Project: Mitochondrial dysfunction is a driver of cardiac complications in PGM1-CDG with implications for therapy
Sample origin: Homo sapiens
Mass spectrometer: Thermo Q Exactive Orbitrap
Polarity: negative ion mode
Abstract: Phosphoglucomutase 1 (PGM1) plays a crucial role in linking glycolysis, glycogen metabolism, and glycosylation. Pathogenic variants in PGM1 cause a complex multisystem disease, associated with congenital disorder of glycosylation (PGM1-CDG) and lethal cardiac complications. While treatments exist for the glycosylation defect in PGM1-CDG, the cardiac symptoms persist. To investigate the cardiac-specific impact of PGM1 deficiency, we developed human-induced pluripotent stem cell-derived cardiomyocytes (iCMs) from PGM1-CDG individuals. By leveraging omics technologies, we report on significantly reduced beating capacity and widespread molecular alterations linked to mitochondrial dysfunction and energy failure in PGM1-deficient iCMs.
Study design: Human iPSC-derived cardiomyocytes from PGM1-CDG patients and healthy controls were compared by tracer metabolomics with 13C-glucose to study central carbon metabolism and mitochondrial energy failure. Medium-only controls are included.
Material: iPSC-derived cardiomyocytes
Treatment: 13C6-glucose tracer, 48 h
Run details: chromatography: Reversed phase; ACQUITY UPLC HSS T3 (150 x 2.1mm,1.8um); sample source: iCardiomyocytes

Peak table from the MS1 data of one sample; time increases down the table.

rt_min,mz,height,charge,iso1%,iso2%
1.50,334.125,5.3e5,-,-,-
1.50,105.039,5.2e5,-,-,-
1.50,368.084,4.5e5,-,-,-
1.51,118.051,1.2e7,-,-,-
1.51,313.113,8.4e6,1,11,-
1.51,146.065,8.2e6,1,3,-
1.51,127.051,7.5e6,1,5,-
1.51,272.086,6.4e6,1,8,-
1.51,214.049,5.9e6,1,4,-
1.51,227.065,5.7e6,-,-,-
1.51,154.062,5.0e6,1,6,-
1.51,128.036,4.5e6,1,6,-
1.51,256.091,2.4e6,1,9,-
1.51,291.131,2.2e6,-,-,-
1.51,277.115,2.1e6,1,8,-
1.51,402.165,2.0e6,1,15,-
1.51,467.149,1.4e6,-,-,-
1.51,329.086,1.2e6,-,-,-
1.51,288.060,9.2e5,-,-,-
1.51,481.165,6.8e5,-,-,-
1.51,243.039,6.7e5,-,-,-
1.51,257.075,6.0e5,-,-,-
1.51,440.138,5.5e5,-,-,-
1.51,483.123,5.2e5,-,-,-
1.51,250.104,4.9e5,-,-,-
1.51,345.143,4.6e5,-,-,-
1.52,325.125,1.7e7,1,12,1
1.52,268.104,6.9e6,1,10,2
1.52,170.044,3.6e6,1,5,-
1.52,241.081,8.8e5,-,-,-
1.52,199.070,8.5e5,-,-,-
1.52,327.140,4.4e5,-,-,-
1.53,310.114,7.6e6,1,11,-
1.53,286.102,4.3e6,1,10,-
1.53,212.054,1.9e6,1,7,-
1.53,271.091,1.3e6,-,-,-
1.53,245.075,1.2e6,-,-,-
1.53,124.007,1.0e6,-,-,-
1.53,229.081,9.7e5,-,-,-
1.53,302.076,6.9e5,-,-,-
1.53,108.013,4.5e5,-,-,-
1.53,375.153,4.5e5,-,-,-
1.54,200.054,2.2e6,1,5,-
1.54,300.130,1.8e6,1,8,-
1.54,181.072,1.8e6,1,6,-
1.54,89.025,1.6e6,-,-,-
1.54,259.091,1.5e6,-,-,-
1.54,113.025,1.2e6,-,-,-
1.54,143.035,5.7e5,-,-,-
1.54,288.076,4.8e5,-,-,-
1.54,71.014,4.7e5,-,-,-
1.55,116.047,8.5e5,-,-,-
1.55,265.000,6.3e5,-,-,-
1.56,141.017,1.3e7,-,-,-
1.56,164.039,8.8e5,-,-,-
1.57,249.978,1.2e6,-,-,-
1.57,236.971,2.9e6,-,-,-
1.57,310.125,7.3e5,-,-,-
1.58,130.062,2.3e6,-,-,-
1.60,294.119,6.6e6,1,11,-
1.60,196.059,2.3e6,1,7,-
1.60,291.016,1.1e6,-,-,-
1.60,290.018,7.5e5,-,-,-
1.60,268.091,5.6e5,-,-,-
1.60,282.107,5.3e5,-,-,-
1.60,251.101,4.9e5,-,-,-
1.60,306.027,4.4e5,-,-,-
1.61,211.070,6.1e5,-,-,-
1.63,250.985,9.1e5,-,-,-
1.63,247.985,4.6e5,-,-,-
1.64,116.929,1.3e7,-,-,-
1.64,249.987,5.2e5,-,-,-
1.65,74.025,4.2e6,-,-,-
1.66,115.921,7.9e6,-,-,-
1.67,118.051,1.6e7,-,-,-
1.67,221.060,7.2e6,1,7,-
1.67,271.067,5.0e5,-,-,-
1.67,263.100,4.6e5,-,-,-
1.68,179.056,1.6e7,-,-,-
1.68,325.125,1.1e7,1,12,-
1.68,311.109,8.9e6,1,10,-
1.68,113.036,5.4e6,-,-,-
1.68,214.049,5.0e6,1,6,-
1.68,310.114,3.2e6,1,13,29
1.68,239.017,1.8e6,1,6,10
1.68,277.115,1.3e6,1,10,-
1.68,215.033,1.2e6,1,8,34
1.68,402.165,1.0e6,1,14,-
1.68,388.149,9.4e5,1,15,-
1.68,291.131,8.5e5,-,-,-
1.68,124.008,7.2e5,-,-,-
1.69,104.035,9.5e6,-,-,-
1.69,74.025,5.0e6,-,-,-
1.69,146.059,7.1e5,-,-,-
1.69,147.066,6.1e5,-,-,-
1.69,300.130,4.8e5,-,-,-
1.70,130.944,9.2e6,-,-,-
1.70,132.924,3.6e6,-,-,-
1.70,116.921,2.8e6,-,-,-
1.70,367.105,4.8e5,-,-,-
1.70,278.981,4.8e5,-,-,-
1.71,116.072,9.0e6,-,-,-
1.71,265.000,5.4e5,-,-,-
1.72,119.035,4.5e6,-,-,-
1.72,160.936,1.5e6,-,-,-
1.72,114.934,8.6e5,-,-,-
1.72,159.939,6.1e5,-,-,-
1.72,118.927,5.8e5,-,-,-
1.73,158.939,2.4e6,-,-,-
1.73,296.135,1.1e6,1,15,-
1.73,128.950,6.1e5,-,-,-
1.74,130.944,1.4e7,1,1,3
1.74,100.934,6.4e6,-,-,-
1.74,132.924,4.4e6,-,-,-
1.74,99.926,2.4e6,-,-,-
1.74,131.944,1.6e6,1,7,-
1.74,117.919,9.7e5,-,-,-
1.74,101.934,7.2e5,-,-,-
1.74,243.062,7.0e5,-,-,-
1.74,133.924,5.1e5,-,-,-
1.75,88.041,1.2e7,-,-,-
1.75,141.017,9.9e6,-,-,-
1.75,174.934,5.5e5,-,-,-
1.75,362.120,5.1e5,-,-,-
1.75,375.013,4.4e5,-,-,-
1.76,158.119,3.1e6,1,8,-
1.76,174.114,4.6e5,-,-,-
1.77,116.072,1.7e7,1,6,-
1.78,151.026,8.1e5,-,-,-
1.78,328.107,6.0e5,1,13,-
1.78,134.047,5.0e5,-,-,-
1.79,130.944,8.3e6,-,-,-
1.80,116.072,1.7e7,-,-,-
1.82,141.017,1.2e7,-,-,-
1.85,115.921,7.5e6,-,-,-
1.88,119.035,4.4e6,-,-,-
1.89,121.030,3.1e6,-,-,-
1.89,122.025,2.0e6,-,-,-
1.89,156.991,1.4e6,1,5,7
1.89,198.075,6.4e5,-,-,-
1.89,99.009,5.0e5,-,-,-
1.90,141.017,1.4e7,-,-,-
1.90,116.072,1.1e7,-,-,-
1.90,148.044,5.1e6,1,6,-
1.90,293.031,8.9e5,1,10,-
1.91,230.047,4.4e5,-,-,-
1.95,119.035,4.2e6,-,-,-
1.96,236.971,8.9e6,-,-,-
1.96,232.975,1.1e6,1,9,14
1.96,263.994,4.8e5,-,-,-
1.97,291.989,1.4e6,1,9,-
1.97,412.933,5.9e5,-,-,-
1.97,410.938,4.5e5,-,-,-
1.98,411.936,7.6e5,-,-,-
2.05,141.017,1.1e7,-,-,-
2.05,236.977,2.0e6,-,-,-
2.05,168.067,4.9e5,-,-,-
2.07,119.035,3.8e6,-,-,-
2.09,116.929,6.0e6,-,-,-
2.10,369.925,4.8e5,-,-,-
2.12,141.017,9.2e6,-,-,-
2.17,325.003,6.0e5,-,-,-
2.18,140.012,3.1e6,-,-,-
2.18,370.923,5.4e5,-,-,-
2.23,141.017,1.0e7,-,-,-
2.23,116.929,6.5e6,-,-,-
2.23,119.035,3.5e6,-,-,-
2.24,130.087,4.3e6,-,-,-
2.30,249.978,2.4e6,-,-,-
2.30,207.968,7.1e5,-,-,-
2.33,130.088,1.7e7,-,-,-
2.33,119.035,4.3e6,-,-,-
2.48,116.929,5.6e6,-,-,-
2.51,141.017,9.5e6,-,-,-
2.51,119.035,3.9e6,-,-,-
2.59,307.047,2.7e6,-,-,-
2.59,306.049,1.4e6,-,-,-
2.59,293.031,5.5e5,-,-,-
2.61,119.035,4.4e6,-,-,-
2.61,115.921,2.5e6,-,-,-
2.62,212.090,1.7e6,-,-,-
2.62,308.044,5.2e5,-,-,-
2.62,378.120,4.7e5,1,19,-
2.68,116.929,6.2e6,-,-,-
2.74,141.017,8.8e6,-,-,-
2.76,119.035,3.6e6,-,-,-
2.82,141.017,7.3e6,-,-,-
2.85,116.929,6.1e6,-,-,-
2.87,180.067,6.8e6,1,9,-
2.90,116.929,6.3e6,-,-,-
2.93,141.017,9.0e6,-,-,-
2.93,119.035,3.9e6,-,-,-
2.97,115.921,2.6e6,-,-,-
3.00,115.921,2.7e6,-,-,-
3.04,141.017,9.4e6,-,-,-
3.11,119.035,4.3e6,-,-,-
3.15,141.017,9.5e6,-,-,-
3.15,115.921,2.9e6,-,-,-
3.22,116.929,7.4e6,-,-,-
3.27,235.979,6.2e5,-,-,-
